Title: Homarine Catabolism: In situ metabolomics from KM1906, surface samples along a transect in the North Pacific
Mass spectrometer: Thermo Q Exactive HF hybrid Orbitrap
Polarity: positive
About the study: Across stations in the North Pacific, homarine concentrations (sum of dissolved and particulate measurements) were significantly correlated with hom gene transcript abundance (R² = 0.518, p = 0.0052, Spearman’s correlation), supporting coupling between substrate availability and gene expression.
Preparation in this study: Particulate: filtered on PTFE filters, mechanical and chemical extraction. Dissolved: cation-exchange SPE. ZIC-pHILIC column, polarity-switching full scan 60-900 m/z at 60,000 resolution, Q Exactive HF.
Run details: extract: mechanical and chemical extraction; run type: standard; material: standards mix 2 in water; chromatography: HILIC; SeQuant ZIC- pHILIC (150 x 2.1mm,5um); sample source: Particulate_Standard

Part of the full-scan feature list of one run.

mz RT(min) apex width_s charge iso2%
143.082 5.43 2.4e6 33 1 -
125.071 5.43 1.9e6 37 - -
148.048 5.54 3.3e5 36 - -
138.055 5.60 3.3e6 32 1 -
126.066 5.62 6.1e7 33 1 -
251.125 5.62 8.0e6 28 1 -
127.063 5.66 7.0e5 34 - -
108.056 5.68 1.9e5 30 - -
128.071 5.68 1.6e5 34 - -
109.040 5.72 3.2e5 32 1 -
112.076 5.72 2.3e5 109 - -
130.086 5.78 5.2e5 52 - -
102.055 5.81 2.2e6 75 - -
84.045 5.90 1.9e6 73 1 -
218.139 5.98 8.4e5 46 - -
150.077 6.07 2.4e5 4 - -
166.123 6.07 2.2e5 4 - -
116.107 6.24 2.4e5 14 - -
130.086 6.33 3.0e5 23 - -
182.104 6.36 3.0e6 34 - -
228.196 6.36 2.3e5 564 - -
137.046 6.37 3.8e7 33 1 -
159.028 6.37 1.4e6 28 - -
124.087 6.37 9.0e5 254 - -
276.196 6.37 8.6e5 859 - -
247.167 6.37 8.2e5 346 - -
295.066 6.37 3.0e5 23 - -
116.107 6.37 2.7e5 16 1 -
240.109 6.39 3.0e5 34 - -
138.043 6.43 5.8e5 33 1 -
111.092 6.43 4.3e5 15 - -
150.077 6.45 1.8e5 4 - -
366.176 6.48 1.8e5 30 - -
198.099 6.48 1.7e5 32 - -
183.107 6.49 2.5e5 33 - -
277.199 6.56 1.9e5 373 - -
331.064 6.66 5.4e5 34 - -
61.040 6.68 2.5e5 212 - -
128.070 6.69 6.1e5 5 - -
111.092 6.72 3.5e5 7 - -
